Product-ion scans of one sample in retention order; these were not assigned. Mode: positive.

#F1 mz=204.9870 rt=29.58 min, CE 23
mz <- c(88.9784, 103.9345, 108.8460, 202.0777, 203.0816, 204.9869)
intensity <- c(18, 13, 10, 55, 14, 100)

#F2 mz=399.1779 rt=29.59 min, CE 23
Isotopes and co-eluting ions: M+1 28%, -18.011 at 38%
mz <- c(57.2225, 92.6314, 112.4223, 128.2020, 143.3095, 261.1292, 399.1775)
intensity <- c(2, 2, 2, 2, 2, 2, 100)

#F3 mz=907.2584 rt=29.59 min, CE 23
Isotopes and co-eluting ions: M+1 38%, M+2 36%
mz <- c(120.9776, 144.0963, 176.7951, 228.9662, 355.0692, 609.6993)
intensity <- c(19, 20, 19, 100, 26, 20)

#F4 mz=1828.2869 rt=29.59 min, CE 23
mz <- c(202.0660, 226.7864, 228.9644, 265.8126, 280.9956, 475.8899, 654.6379, 1197.5956, 1336.8318, 1421.7878)
intensity <- c(64, 33, 100, 29, 31, 29, 37, 30, 34, 39)

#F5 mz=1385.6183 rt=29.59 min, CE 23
mz <- c(202.0894, 265.9373, 596.7551, 838.9761, 923.8716)
intensity <- c(100, 52, 60, 67, 67)

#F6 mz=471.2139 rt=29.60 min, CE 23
mz <- c(58.0540, 96.9346, 122.8400, 228.9611, 318.8706, 401.2602, 458.4111, 471.2151)
intensity <- c(20, 16, 17, 37, 18, 16, 16, 100)

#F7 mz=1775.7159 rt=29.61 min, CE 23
mz <- c(244.4224, 351.2956, 392.2383, 624.3755, 654.5941, 724.1923, 755.7639, 902.4759, 938.5834, 1301.3165)
intensity <- c(77, 83, 80, 94, 85, 80, 80, 91, 83, 100)

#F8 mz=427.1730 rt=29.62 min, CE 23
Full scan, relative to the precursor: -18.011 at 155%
mz <- c(112.8762, 228.9571, 228.9723, 427.1725)
intensity <- c(18, 27, 53, 100)

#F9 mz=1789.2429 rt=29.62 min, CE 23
mz <- c(156.0474, 247.7366, 349.9872, 384.2333, 390.2435, 402.4000, 603.0097, 693.0168, 712.9339, 1227.0286, 1265.1088, 1779.0061)
intensity <- c(84, 76, 79, 90, 77, 90, 83, 90, 94, 100, 94, 90)

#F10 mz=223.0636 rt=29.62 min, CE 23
mz <- c(100.1046, 172.1129, 212.7770, 223.0634)
intensity <- c(19, 21, 17, 100)

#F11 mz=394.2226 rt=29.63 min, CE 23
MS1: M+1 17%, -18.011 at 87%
mz <- c(56.9751, 91.0859, 106.0376, 202.0896, 205.2191, 228.9676, 308.2922)
intensity <- c(40, 42, 45, 89, 50, 100, 44)

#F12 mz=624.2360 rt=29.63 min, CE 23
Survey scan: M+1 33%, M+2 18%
mz <- c(228.9681, 280.9864, 287.6909, 333.7905, 372.6725, 408.2998, 467.4844, 474.0885, 586.6560)
intensity <- c(92, 90, 88, 100, 88, 93, 94, 89, 87)

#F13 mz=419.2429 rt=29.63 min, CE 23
mz <- c(88.9781, 192.0182, 228.0918, 228.9690, 388.2388, 408.6689)
intensity <- c(64, 62, 68, 100, 57, 73)

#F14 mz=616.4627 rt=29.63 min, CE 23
mz <- c(88.9784, 142.1498, 154.0466, 202.0895, 228.9603, 258.8392, 356.0382, 432.8450, 492.6639, 569.5250)
intensity <- c(60, 54, 59, 100, 61, 65, 57, 68, 66, 69)

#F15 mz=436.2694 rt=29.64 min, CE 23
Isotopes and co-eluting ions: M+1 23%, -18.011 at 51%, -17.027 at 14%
mz <- c(128.8876, 142.0317, 177.6631, 252.5823, 274.4716, 342.5894)
intensity <- c(92, 88, 92, 92, 81, 100)

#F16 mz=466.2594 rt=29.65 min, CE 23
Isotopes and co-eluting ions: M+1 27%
mz <- c(63.9290, 138.0050, 161.9825, 202.0895, 224.2282)
intensity <- c(53, 48, 50, 100, 62)

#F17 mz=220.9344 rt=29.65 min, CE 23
mz <- c(90.9769, 108.1471, 108.9518)
intensity <- c(100, 30, 30)

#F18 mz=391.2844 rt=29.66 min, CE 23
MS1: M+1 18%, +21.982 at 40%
mz <- c(88.9784, 152.0788, 201.0733, 213.1648, 286.7431)
intensity <- c(100, 85, 84, 84, 79)

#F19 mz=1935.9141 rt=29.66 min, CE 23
mz <- c(164.9357, 170.0865, 171.5683, 176.2019, 202.0894, 239.1991, 290.9166, 475.8775, 493.1949, 543.4031, 545.4337, 1295.4835, 1369.0688, 1437.4619)
intensity <- c(62, 67, 66, 65, 100, 62, 68, 65, 60, 69, 79, 75, 73, 70)

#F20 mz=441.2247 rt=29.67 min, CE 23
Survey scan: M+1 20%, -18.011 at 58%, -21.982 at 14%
mz <- c(202.0896, 228.9681, 321.7161, 413.7899, 441.2244)
intensity <- c(6, 4, 3, 3, 100)

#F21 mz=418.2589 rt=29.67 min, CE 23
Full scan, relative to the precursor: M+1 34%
mz <- c(63.9698, 67.9515, 88.8664, 92.1197, 150.0223, 150.9442, 156.8359, 220.9672, 298.7388)
intensity <- c(81, 91, 86, 82, 91, 79, 100, 99, 84)

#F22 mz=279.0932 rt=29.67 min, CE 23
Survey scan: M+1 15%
mz <- c(121.0345, 130.8950, 175.1163, 176.8784, 181.8490, 202.0894, 279.0934)
intensity <- c(7, 6, 6, 5, 5, 10, 100)

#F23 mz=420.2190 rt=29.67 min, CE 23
mz <- c(53.9612, 70.8115, 87.8839, 154.9116)
intensity <- c(89, 85, 90, 100)

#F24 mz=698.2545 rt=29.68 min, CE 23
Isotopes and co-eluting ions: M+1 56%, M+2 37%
mz <- c(97.9212, 202.0894, 263.0908, 295.1062, 365.4518, 369.1221, 374.1268, 474.1108, 534.2866)
intensity <- c(48, 100, 49, 55, 55, 72, 54, 57, 49)

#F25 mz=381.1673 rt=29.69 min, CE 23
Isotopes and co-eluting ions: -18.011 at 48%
mz <- c(50.0020, 98.0789, 230.9084, 381.1675)
intensity <- c(5, 7, 6, 100)

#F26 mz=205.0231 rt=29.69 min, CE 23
mz <- c(88.9783, 118.8973, 205.0233)
intensity <- c(18, 8, 100)

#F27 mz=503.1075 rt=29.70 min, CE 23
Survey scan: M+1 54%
mz <- c(99.0178, 126.8836, 149.0450, 167.0559, 202.0894, 281.0505, 299.0617, 415.0356)
intensity <- c(33, 29, 35, 33, 48, 44, 85, 100)

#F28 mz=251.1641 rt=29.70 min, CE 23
mz <- c(135.0805, 251.1643)
intensity <- c(85, 100)

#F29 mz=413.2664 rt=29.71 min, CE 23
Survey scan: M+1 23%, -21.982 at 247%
mz <- c(57.9438, 72.0760, 125.8331, 135.8475, 291.1832, 413.2654)
intensity <- c(13, 15, 13, 13, 16, 100)

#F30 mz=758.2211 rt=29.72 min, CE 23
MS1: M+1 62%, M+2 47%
mz <- c(80.9480, 136.9846, 149.0453, 167.0557, 221.0848, 225.0432, 228.9642, 239.0951, 281.0511, 299.0619, 341.0182, 355.0699, 359.0277, 415.0370, 429.0894, 503.1077, 511.6760, 758.2214)
intensity <- c(7, 6, 9, 14, 24, 14, 7, 14, 40, 100, 18, 53, 39, 60, 69, 64, 6, 13)

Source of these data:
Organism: Homo sapiens
MS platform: Thermo Orbitrap Exploris 240
Material: cultured fibroblast cells
Strain: HFF-hTERT fibroblasts
Treatment: mock infection
Time: 48 hours post infection
Sample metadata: infection status: Uninfected; chromatography: Reversed phase; Phenomenex Kinetex C18 (100 x 2.1mm,2.6um)
Dataset: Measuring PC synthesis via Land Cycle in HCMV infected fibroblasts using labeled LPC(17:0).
